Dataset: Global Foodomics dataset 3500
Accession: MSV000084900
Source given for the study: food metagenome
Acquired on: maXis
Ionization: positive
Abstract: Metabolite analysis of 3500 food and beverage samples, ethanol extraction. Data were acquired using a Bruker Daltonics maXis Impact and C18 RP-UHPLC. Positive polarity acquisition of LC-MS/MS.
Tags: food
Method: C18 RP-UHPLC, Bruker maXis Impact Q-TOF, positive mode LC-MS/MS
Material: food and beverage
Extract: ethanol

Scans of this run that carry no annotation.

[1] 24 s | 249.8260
> 50 % | 231.1237 110.0713 70.0665
20–50 % | 195.1127 176.1181 112.0868 84.0816
5–20 % | 238.1646 232.1256 209.1395 194.1316 167.1171 162.1037 129.1039 125.0723 97.0773 93.0454 83.0614

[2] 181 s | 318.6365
> 50 % | 252.1173 233.1138 110.0714
20–50 % | 274.1315 263.1379 242.1191 206.0979 155.0818 127.0845 84.0795 70.0663
5–20 % | 251.1461 234.1227 224.1090 213.1082 194.1204 189.0799 166.0616

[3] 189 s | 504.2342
> 50 % | 397.1694 378.1867 377.1867 334.1371 333.1511 244.1288 113.0577

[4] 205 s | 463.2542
> 50 % | 279.1335
5–20 % | 280.1389 157.1325 70.0662
≤ 5 % | 182.0783 86.0999

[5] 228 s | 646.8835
> 50 % | 244.1299
5–20 % | 634.4230 438.3101 245.1327 227.1033 226.1549 216.0963 201.1233 173.1277 147.0774 130.0517
≤ 5 % | 644.0207 635.4316 440.2493 354.2155 70.0625

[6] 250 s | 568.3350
> 50 % | 197.1283 169.1333
5–20 % | 568.3312 310.2134 170.1374 155.0824 116.0719
≤ 5 % | 410.2500 393.2214 367.2354 336.2069 302.1475 254.1494 226.1539 198.1331 127.0865 70.0665

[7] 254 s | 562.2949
> 50 % | 263.1386
20–50 % | 536.2864 120.0803 70.0668
5–20 % | 537.2783 489.2431 389.2217 373.2235 355.2069 326.1671 264.1401 245.1282 226.1559 217.1345 197.1290 169.1356 166.0859 129.1055

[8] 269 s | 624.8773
> 50 % | 622.0287
5–20 % | 623.0310 540.0056
≤ 5 % | 558.0169 477.9892 169.1332

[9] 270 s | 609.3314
> 50 % | 230.1139
5–20 % | 585.3334 500.2504 403.2001 369.2131 346.1752 328.1645 245.1274 231.1162 217.1277 213.1621 213.0874 185.1643 183.1537 155.0824 136.0747 133.0586 86.0960

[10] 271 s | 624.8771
> 50 % | 622.0288
5–20 % | 623.0317 540.0059 229.1545 197.1283 169.1336
≤ 5 % | 624.8753 558.0157 477.9883

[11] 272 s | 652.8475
> 50 % | 230.1135
20–50 % | 300.1931 201.1231
5–20 % | 613.3341 585.3357 500.2518 403.1979 346.1780 328.1643 301.1937 245.1295 231.1161 217.1317 213.0877 183.1497 173.1279 136.0748 70.0669

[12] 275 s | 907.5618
> 50 % | 907.5616 679.4146 566.3295
20–50 % | 680.4161 453.2459
5–20 % | 681.4186 662.3864 651.4177 567.3339 549.3032 539.3370 538.3347 454.2484 425.2510 340.1616 229.1555
≤ 5 % | 436.2197 339.2036

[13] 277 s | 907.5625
> 50 % | 907.5640 679.4122 566.3325 491.2505
20–50 % | 905.4784 735.3731 680.4208 538.3338 453.2447 326.1738
5–20 % | 736.3752 651.4208 570.2908 567.3343 492.2549 471.2277 340.1604 227.1016

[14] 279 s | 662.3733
> 50 % | 245.1128
20–50 % | 622.0303 583.3206 496.3128 397.2455
5–20 % | 593.3688 555.3210 472.2928 455.2670 427.2664 395.2678 369.2553 342.1805 298.1774 297.1877 296.1968 246.1173 197.1283

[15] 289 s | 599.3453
> 50 % | 473.2730
20–50 % | 474.2770 376.2213 296.1964 230.1128 197.1276
5–20 % | 397.2445 395.2685 342.1782 331.1594 298.1747 297.1951 280.1667 245.1271 217.1306 169.1321 120.0792 119.0829

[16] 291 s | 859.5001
> 50 % | 859.4998 730.9503 258.1064 230.1127 169.1336
20–50 % | 851.4968 850.9962 850.4955 731.9548 731.4496 615.8672 567.3101 454.2277 441.3054 437.2032 240.0966 231.1687 197.1295

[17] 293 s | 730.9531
> 50 % | 730.9528 197.1286 169.1333
20–50 % | 672.9153 616.3727 615.8721 559.8311 559.3295 510.8048 310.2115 231.1700
5–20 % | 672.4133 511.3051 441.3055 367.2326 211.1442 183.1496 170.1353

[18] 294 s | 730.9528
> 50 % | 197.1282 169.1333
20–50 % | 730.9525 615.8708 559.3289 510.8021 231.1708
5–20 % | 672.9158 672.4136 616.3726 559.8310 511.3042 441.3082 310.2120 211.1440 183.1485 170.1363 70.0663

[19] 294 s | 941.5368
> 50 % | 941.5354 421.1718 292.1289
20–50 % | 730.9503 441.3063 181.0968 136.0753
5–20 % | 882.4936 826.4553 825.9509 731.4528 730.3763 617.2934 422.1755 293.1324 231.1702 211.1437 169.1332

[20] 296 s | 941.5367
> 50 % | 941.5366 421.1725 292.1294 136.0750
20–50 % | 730.9514 441.3083 181.0977
5–20 % | 731.4529 730.3782 617.2941 422.1737 310.2141 293.1321 275.1017 231.1700 211.1438 197.1293 169.1330

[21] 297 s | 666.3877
> 50 % | 622.0287
20–50 % | 291.1694
5–20 % | 623.0313 454.2343 405.2090 292.1721 213.1596 194.1187 185.1634 136.0752
≤ 5 % | 540.0064 358.2064 249.1612 231.1678 197.1274 183.1480 86.0975 70.0659

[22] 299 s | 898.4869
> 50 % | 725.4190 583.3243 489.2386 227.1020
20–50 % | 726.4211 707.4089 626.3509 584.3272 395.2662 340.1869 331.1612 296.1975 230.1132
5–20 % | 809.4191 708.4104 490.2406 263.1418 197.1279

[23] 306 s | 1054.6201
> 50 % | 1054.6206 647.3399
20–50 % | 648.3440 518.2981 441.3070 421.1712 292.1289 227.1753 136.0759
5–20 % | 956.5439 939.5374 843.4603 730.9550 619.3457 534.2562 390.2390 258.1087 199.1800

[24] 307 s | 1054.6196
> 50 % | 1054.6216 647.3384 292.1295
20–50 % | 648.3439 534.2591 518.2972 441.3080 421.1715 227.1760 136.0753
5–20 % | 956.5506 939.5375 939.0384 407.2627 390.2399 324.2303 258.1082 199.1799

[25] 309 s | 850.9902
> 50 % | 441.3049 437.2032 409.2096 338.1364 231.1715 169.1332
20–50 % | 550.2849 438.2084 183.1519
5–20 % | 736.4109 735.9200 730.9528 551.2907 442.3129 410.2116 324.2271 211.1428 197.1289

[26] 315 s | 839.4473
> 50 % | 508.2771 409.2090
20–50 % | 607.3434 583.3263 509.2814 489.2384 480.2815 410.2100 381.2130 310.1406 169.1330
5–20 % | 809.4206 608.3485 584.3279 342.1799 296.1990 227.1028 197.1296

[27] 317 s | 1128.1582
> 50 % | 1128.1555 374.2452 261.1599
20–50 % | 795.4083 794.4075 665.3658 441.3087 233.1629
5–20 % | 1103.6255 1013.0727 990.5291 537.3071 509.3184 421.1720 405.2143 375.2467 292.1299 211.1452

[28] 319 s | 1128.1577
> 50 % | 1128.1537 794.4084 374.2452 261.1594
20–50 % | 795.4160 665.3667 441.3054 421.1730 405.2158 292.1267 233.1655
5–20 % | 1094.6797 681.3244 537.3074 534.2563 442.3119 375.2481 211.1444

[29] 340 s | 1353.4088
> 50 % | 583.3248 489.2385
20–50 % | 1072.5543 1071.5587 584.3286 490.2409 340.1848 227.1014
5–20 % | 935.5556 617.2953 541.2989 523.2853 491.2357 455.2647 440.2509 300.1927 296.1972 263.1432

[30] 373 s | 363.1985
> 50 % | 363.1987
5–20 % | 354.1906 325.1530 107.0497
≤ 5 % | 349.7014 340.6838 339.6670 339.1669 295.1585
